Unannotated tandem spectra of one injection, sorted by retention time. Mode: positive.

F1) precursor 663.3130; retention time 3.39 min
81.068 21
135.045 24
137.059 47
157.098 36
183.117 40
187.110 26
191.030 22
193.102 23
196.076 22
199.154 32
211.115 23
219.064 24
229.123 27
259.173 21
283.132 43
343.153 100
348.069 23
351.179 46
357.103 22
367.157 45
377.193 29
406.946 30

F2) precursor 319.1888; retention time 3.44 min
84.957 100
102.923 11
102.968 11
105.073 10
119.085 12
120.982 18
138.999 12
152.977 7
160.008 7
162.972 54
176.989 7
180.984 72
181.988 8
182.993 8
198.994 30
199.997 11
210.969 7
211.015 15
217.163 8
240.989 26
255.008 8
319.186 76

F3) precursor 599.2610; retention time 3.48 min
105.072 6
119.087 5
129.069 3
131.085 4
143.086 9
145.103 3
146.105 3
157.066 5
157.102 3
159.117 5
185.133 10
186.132 6
195.115 6
213.129 5
231.137 9
259.102 3
308.183 3
311.127 100
312.102 3
312.132 12
313.141 82
405.128 3

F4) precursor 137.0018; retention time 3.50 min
74.931 4
76.877 3
77.986 10
85.962 3
86.003 30
86.992 48
88.087 3
89.998 3
93.976 4
95.008 100
95.079 3
95.999 55
96.053 3
97.001 14
102.951 3
103.979 5
104.014 28
116.006 13
118.947 5
120.959 3
121.994 3
125.013 4

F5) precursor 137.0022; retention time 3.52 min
77.987 27
80.014 6
86.004 36
86.904 7
86.992 96
87.918 5
88.001 8
95.009 100
95.999 85
97.002 6
104.013 48
105.012 10
107.990 9
108.012 4
115.979 6
116.004 36
116.994 5
118.946 2
119.134 2

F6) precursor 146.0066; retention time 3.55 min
70.958 43
71.929 7
72.990 13
77.986 11
86.005 20
86.993 30
87.997 21
89.931 10
90.942 10
95.011 100
95.996 25
104.014 42
108.919 14
108.956 6
113.914 10
119.932 9
127.966 10
134.919 13
136.889 13
136.916 10
136.935 10

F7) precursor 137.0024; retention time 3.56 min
77.988 24
86.002 24
86.993 59
87.998 7
91.057 4
95.009 100
95.999 72
97.005 5
99.006 15
103.986 4
104.013 40
107.001 3
111.022 5
116.006 12
116.998 3
118.946 14
119.916 3
120.965 4
125.013 8
134.979 3

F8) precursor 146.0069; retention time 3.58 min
70.958 17
72.089 6
73.939 20
76.994 27
77.988 31
86.003 17
86.992 43
87.069 18
90.948 28
95.009 100
96.000 70
97.004 28
105.934 17
108.923 25
109.956 11
116.008 49
116.901 13
117.056 6
118.906 14
134.918 12
137.937 10
140.933 16

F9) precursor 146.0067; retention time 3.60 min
70.957 19
77.987 21
86.003 69
88.910 16
88.969 28
90.917 14
91.951 18
95.008 77
96.000 65
96.998 20
104.015 19
106.978 17
108.964 26
116.908 46
125.012 18
134.920 100
135.904 12
136.911 13

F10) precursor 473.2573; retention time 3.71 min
79.020 100
80.023 5
81.014 10
81.069 8
95.086 6
100.037 3
109.065 3
135.083 3
137.057 4
137.138 3
155.071 7
157.102 5
177.165 4
179.071 15
197.081 75
198.081 6
246.939 3
281.196 4
299.203 9
317.216 12
335.222 16
353.173 4

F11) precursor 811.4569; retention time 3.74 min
197.081 5
313.215 3
357.205 17
358.209 4
417.227 100
418.230 18
419.233 2

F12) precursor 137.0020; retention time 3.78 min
69.986 5
76.087 3
76.999 6
77.987 34
78.993 4
79.022 4
86.004 40
86.993 61
87.929 3
88.001 8
90.119 3
92.987 3
94.904 3
95.008 100
95.999 53
97.006 5
100.054 3
102.956 4
104.013 30
107.002 4
116.007 10
125.013 7

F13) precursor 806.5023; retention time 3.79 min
83.086 2
123.118 3
135.118 2
137.132 4
149.134 3
151.076 5
153.052 2
179.072 3
197.081 100
198.087 11
211.098 5
239.129 2
271.209 2
299.206 4
317.211 6
335.223 53
336.226 12
352.250 10
353.252 3
412.269 10
437.213 2
707.406 2

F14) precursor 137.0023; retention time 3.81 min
74.974 4
76.997 3
77.988 7
86.968 3
86.993 90
87.990 6
88.001 8
95.009 100
95.999 45
97.002 15
97.998 5
102.952 7
104.015 30
105.009 4
107.988 4
116.006 18
125.016 6

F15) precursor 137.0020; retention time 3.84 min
76.999 9
77.988 5
78.986 7
84.958 6
86.005 32
86.994 96
95.009 100
96.000 95
96.035 3
98.986 6
99.005 21
102.949 4
104.014 55
105.002 5
107.990 13
116.005 25
116.997 11
118.881 3
120.962 13

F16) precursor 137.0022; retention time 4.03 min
74.977 5
76.998 5
77.987 24
78.023 7
85.985 4
86.002 15
86.968 4
86.992 82
87.044 3
87.928 4
87.994 11
88.909 4
95.009 100
95.999 65
96.991 6
97.004 7
102.955 4
104.015 34
116.003 18
117.003 4
125.008 10

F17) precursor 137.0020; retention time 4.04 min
74.974 6
77.987 31
86.001 18
86.993 78
87.926 5
95.009 100
95.998 48
97.002 19
97.990 4
101.986 9
102.952 7
104.014 22
107.992 4
108.013 11
109.987 7
116.006 6
120.962 4

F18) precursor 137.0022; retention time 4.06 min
72.084 13
76.999 10
77.988 28
79.020 7
81.019 14
86.003 17
86.033 16
86.993 53
87.987 11
95.009 100
95.966 10
95.998 69
97.003 8
104.011 37
108.979 13

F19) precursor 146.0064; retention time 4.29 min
86.990 27
95.009 100
95.997 12
104.018 16
116.912 11
121.960 5
126.961 10
134.922 10
135.924 10
141.944 9

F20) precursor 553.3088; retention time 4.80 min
79.017 4
91.057 4
197.868 2
225.043 6
251.047 100
252.048 8
269.047 2
285.012 3
299.065 7
307.109 38
308.111 3
355.074 4
363.172 69
364.174 14
371.095 2
372.098 2
419.237 42
419.388 2
420.239 13
475.260 4
475.301 20
476.300 2

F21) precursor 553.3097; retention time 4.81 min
79.021 6
91.058 5
147.120 4
176.015 2
223.068 3
225.042 11
251.047 100
252.048 7
286.011 2
299.065 7
307.006 3
307.113 46
308.114 5
363.172 89
364.178 21
372.113 4
384.206 3
419.234 49
420.245 8
421.246 3
475.297 26
476.301 10

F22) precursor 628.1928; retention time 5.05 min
73.045 27
91.058 31
167.056 20
223.064 43
225.044 100
226.042 16
281.053 11
285.011 67
286.010 16
297.083 15
299.062 92
300.062 18
303.018 10
355.071 90
356.072 28
357.069 11
359.030 23
371.103 56
372.102 11
373.087 15
429.093 19
445.119 11

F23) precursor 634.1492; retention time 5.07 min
140.074 2
143.880 2
168.963 2
228.052 2
255.227 2
303.050 2
315.902 2
318.249 2
324.817 3
417.246 2
425.072 2
433.053 2
433.719 3
437.210 3
464.909 2
476.189 2
493.204 2
522.156 2
587.959 2
618.394 2
632.119 3
634.152 100

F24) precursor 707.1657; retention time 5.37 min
75.044 2
117.958 2
149.046 3
164.103 2
218.081 2
225.052 2
236.147 2
287.013 2
302.838 1
303.064 2
313.124 3
337.048 1
359.093 2
371.167 5
372.152 2
381.307 3
433.059 2
517.794 2
624.491 2
688.780 2
696.804 2
707.174 100

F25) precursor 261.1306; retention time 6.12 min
92.946 5
105.073 5
108.928 8
122.917 6
124.936 6
144.054 5
149.063 4
152.971 6
154.949 5
162.975 8
164.944 5
170.997 18
172.965 16
176.000 7
189.002 8
189.096 5
190.984 6
216.891 6
228.894 20
238.884 10
256.887 10
261.132 100

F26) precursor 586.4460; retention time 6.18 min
115.057 3
117.069 5
129.072 13
131.084 5
142.077 7
143.087 7
145.103 4
157.102 9
158.110 4
159.118 6
201.127 6
280.301 4
281.310 4
282.315 100
283.317 12
299.315 5
362.347 6
363.348 3
482.437 4
498.432 10
526.423 5
586.450 90

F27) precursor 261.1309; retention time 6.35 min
91.053 4
92.953 4
96.056 4
105.958 4
107.045 5
115.960 3
121.065 3
124.935 10
140.934 5
147.077 5
154.945 5
162.987 3
170.998 19
192.963 8
194.007 10
194.905 5
203.891 4
228.896 14
232.955 4
233.904 3
245.172 5
261.133 100

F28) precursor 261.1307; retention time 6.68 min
102.964 6
105.032 6
109.052 4
111.103 4
115.964 4
124.934 5
128.065 5
132.049 5
133.066 5
136.113 4
152.985 4
157.065 3
170.973 11
172.986 4
178.934 4
179.104 5
179.947 5
184.935 3
230.881 3
233.900 4
237.967 3
261.132 100

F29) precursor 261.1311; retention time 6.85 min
92.948 5
105.974 4
110.062 5
110.958 6
128.063 7
131.049 5
132.987 7
139.922 5
148.088 4
149.055 5
152.985 6
162.097 7
164.111 4
170.952 9
172.960 7
191.001 8
205.128 4
212.025 5
220.170 18
246.910 5
251.919 5
261.130 100

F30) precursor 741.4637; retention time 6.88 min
80.946 3
147.119 5
251.046 7
307.109 5
327.044 2
327.081 20
383.141 37
384.142 4
439.202 63
440.209 15
495.270 95
496.272 20
497.265 5
551.331 47
552.335 17
553.339 5
607.391 59
608.399 21
663.457 100
664.460 30
665.468 6
685.437 9

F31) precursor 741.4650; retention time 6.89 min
90.975 3
162.999 2
251.047 5
327.078 20
363.179 3
383.139 30
384.144 6
439.205 42
440.208 10
495.269 61
496.274 20
497.265 5
551.332 35
552.336 17
607.393 51
608.393 16
609.399 3
663.458 100
664.465 29
665.464 6
685.441 11
686.440 2

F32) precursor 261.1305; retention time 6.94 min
79.020 7
92.951 9
105.031 5
105.071 5
120.985 4
125.938 5
126.966 6
146.073 7
148.089 5
152.956 6
152.988 7
154.944 9
182.987 6
189.090 4
192.875 4
194.009 21
210.891 6
219.165 4
229.152 8
231.039 5
237.993 6
261.129 100

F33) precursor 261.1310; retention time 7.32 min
72.946 6
74.935 6
79.009 5
91.055 7
105.069 6
107.964 5
122.065 5
124.936 6
133.066 10
150.094 6
154.947 5
159.048 6
170.997 23
194.009 6
202.055 6
205.125 4
210.889 11
228.892 9
238.885 8
245.155 5
261.129 100

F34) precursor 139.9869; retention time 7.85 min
72.938 11
75.946 7
90.949 9
93.934 4
95.992 8
99.946 4
112.954 4
116.972 100
117.963 10
118.967 9
119.947 5
121.954 6
126.969 9
134.983 4
139.991 5

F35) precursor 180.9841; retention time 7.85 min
74.952 23
79.019 31
84.959 21
90.947 54
105.956 16
108.957 26
113.962 16
113.984 17
116.949 17
117.944 22
129.978 14
135.954 16
136.955 21
137.929 23
138.936 20
150.810 18
152.953 100
153.957 28
154.967 41
156.947 19
163.960 15
170.963 29

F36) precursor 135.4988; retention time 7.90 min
71.930 18
72.935 23
77.003 15
78.997 7
86.001 9
86.992 39
87.906 6
87.987 10
90.946 100
92.965 7
95.010 82
95.997 36
100.935 8
102.946 8
104.014 15
107.964 8
108.965 16
115.021 7
116.912 8
121.921 6
126.969 16
130.956 9

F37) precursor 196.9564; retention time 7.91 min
72.936 24
79.019 63
85.946 17
90.950 35
104.958 11
108.918 11
124.997 24
134.957 100
137.948 13
140.036 14
142.020 12
150.952 18
152.910 14
152.968 79
155.950 12
155.968 16
156.945 19
168.965 11
168.993 17
175.002 16
178.912 13
194.968 12

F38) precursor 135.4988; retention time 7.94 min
71.929 7
72.937 12
76.996 6
77.988 16
78.996 4
79.023 5
86.005 42
86.992 54
87.904 14
90.948 28
92.010 8
95.009 100
95.998 28
98.985 5
99.008 15
100.942 6
104.013 33
106.922 12
116.008 14
125.036 5
126.970 5
130.967 9

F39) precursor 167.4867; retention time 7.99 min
70.956 8
71.930 7
72.936 17
78.013 10
79.021 22
90.948 30
100.001 24
102.000 41
108.017 24
108.958 20
109.005 14
116.910 16
119.934 12
120.941 16
123.992 17
134.920 38
134.956 100
138.994 11
150.950 32
152.930 37
152.967 53
155.954 10

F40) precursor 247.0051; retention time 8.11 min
79.018 5
90.902 10
99.004 4
108.916 8
125.001 11
126.923 8
127.991 5
140.996 16
143.012 29
143.982 19
153.896 13
159.007 100
168.918 18
168.991 37
171.882 4
171.904 32
171.980 7
186.928 53
186.967 4
187.002 67
189.915 10
204.938 4

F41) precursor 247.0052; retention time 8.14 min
90.901 13
97.008 4
108.915 5
109.977 6
125.002 12
125.972 12
126.922 7
140.995 23
143.012 50
143.983 30
153.894 19
159.007 100
168.918 24
168.991 43
171.905 24
173.906 3
186.929 45
187.003 74
187.927 3
188.004 4
189.916 23
204.941 5

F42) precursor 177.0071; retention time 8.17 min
76.995 5
77.987 3
79.019 4
86.003 35
86.994 21
87.998 5
95.009 100
96.005 40
97.003 12
104.015 62
105.014 16
106.012 5
106.997 4
108.993 6
116.006 30
117.004 32
118.001 13
119.997 3
125.010 18
126.008 7
146.009 6
147.007 10

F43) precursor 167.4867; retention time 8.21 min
70.958 10
71.928 11
72.936 11
79.020 18
90.947 24
100.004 27
100.992 13
102.000 47
106.924 11
108.016 20
109.007 18
111.004 12
116.909 15
119.933 9
123.992 12
134.920 35
134.957 100
138.990 17
150.952 26
152.932 12
152.966 35
155.955 10

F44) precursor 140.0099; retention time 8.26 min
78.996 45
80.991 5
81.966 4
86.997 11
88.995 26
91.955 11
96.907 5
97.007 100
99.002 42
106.963 4
108.999 18
110.008 9
115.011 6
116.969 6
118.996 7
119.012 39
122.980 21
124.966 40
126.978 8

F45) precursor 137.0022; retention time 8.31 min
72.922 3
76.997 20
77.987 33
79.021 5
80.014 4
86.004 25
86.993 58
87.998 4
94.001 6
94.961 5
95.009 100
95.999 96
96.036 3
97.005 5
99.003 5
101.006 3
103.988 5
104.015 41
105.011 7
116.003 8
116.994 3
118.945 4

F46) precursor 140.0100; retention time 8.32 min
78.995 71
80.971 8
80.997 39
88.990 7
97.008 63
99.001 100
101.002 17
104.011 20
104.957 32
104.995 25
106.956 14
118.013 17
120.026 20
120.978 18
124.967 98
125.003 56
125.026 50
125.972 20
136.984 12

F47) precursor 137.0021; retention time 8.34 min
71.008 6
71.930 5
76.999 11
77.987 25
86.004 44
86.994 46
87.019 6
87.996 12
90.086 5
91.949 7
95.009 100
95.999 72
97.002 10
99.006 10
102.949 5
104.013 65
105.005 7
107.001 7
107.991 4
110.010 4
116.005 34
125.013 17

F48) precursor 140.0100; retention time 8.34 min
77.963 9
78.997 69
79.022 14
80.990 18
81.016 9
90.989 10
97.007 100
99.004 14
106.952 15
110.010 10
118.016 17
119.012 23
122.950 20
123.996 15
124.964 14
125.001 23
125.967 15
126.980 9
126.998 9
127.959 20
134.977 17
137.944 10

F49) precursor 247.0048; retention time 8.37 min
90.903 7
97.005 5
99.003 6
103.984 4
118.910 5
125.000 18
125.973 5
140.997 17
143.012 47
143.983 30
153.039 5
153.894 19
157.010 5
159.008 100
161.994 4
168.920 13
168.992 40
171.904 39
171.979 7
186.928 44
187.001 54
204.939 4

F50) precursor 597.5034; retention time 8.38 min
170.956 14
173.940 6
179.008 9
182.981 9
230.931 9
244.928 8
339.207 7
342.915 7
395.988 7
404.487 7
433.477 10
451.483 7
451.512 9
451.994 13
507.493 18
519.494 22
519.743 12
519.990 7
528.495 100
528.876 7
528.993 13
565.960 11

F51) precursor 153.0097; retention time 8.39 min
72.936 10
78.995 54
79.020 30
87.905 12
88.994 17
90.948 25
90.980 14
97.007 100
101.014 31
104.959 14
104.985 17
106.970 18
108.991 12
110.019 18
117.918 10
118.017 19
122.970 12
123.007 35
138.996 19
140.979 22
141.014 35
141.985 13

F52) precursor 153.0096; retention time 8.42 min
72.934 13
74.931 9
78.997 45
79.020 28
87.905 12
88.993 17
90.948 30
90.980 12
97.007 100
100.944 10
101.015 16
104.993 16
108.957 20
109.012 20
110.020 62
118.015 9
122.965 11
123.008 16
132.007 14
140.982 31
141.016 25
141.988 16

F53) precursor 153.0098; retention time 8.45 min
72.934 13
78.994 18
79.019 17
88.992 11
90.945 18
90.979 20
92.008 8
97.006 100
101.013 33
104.956 16
104.995 17
106.973 9
108.961 8
109.012 10
110.019 25
118.017 16
122.969 11
123.009 27
132.959 8
140.981 41
141.013 20
141.987 15

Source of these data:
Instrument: Maxis II HD Bruker q-TOF
Run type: standard
Data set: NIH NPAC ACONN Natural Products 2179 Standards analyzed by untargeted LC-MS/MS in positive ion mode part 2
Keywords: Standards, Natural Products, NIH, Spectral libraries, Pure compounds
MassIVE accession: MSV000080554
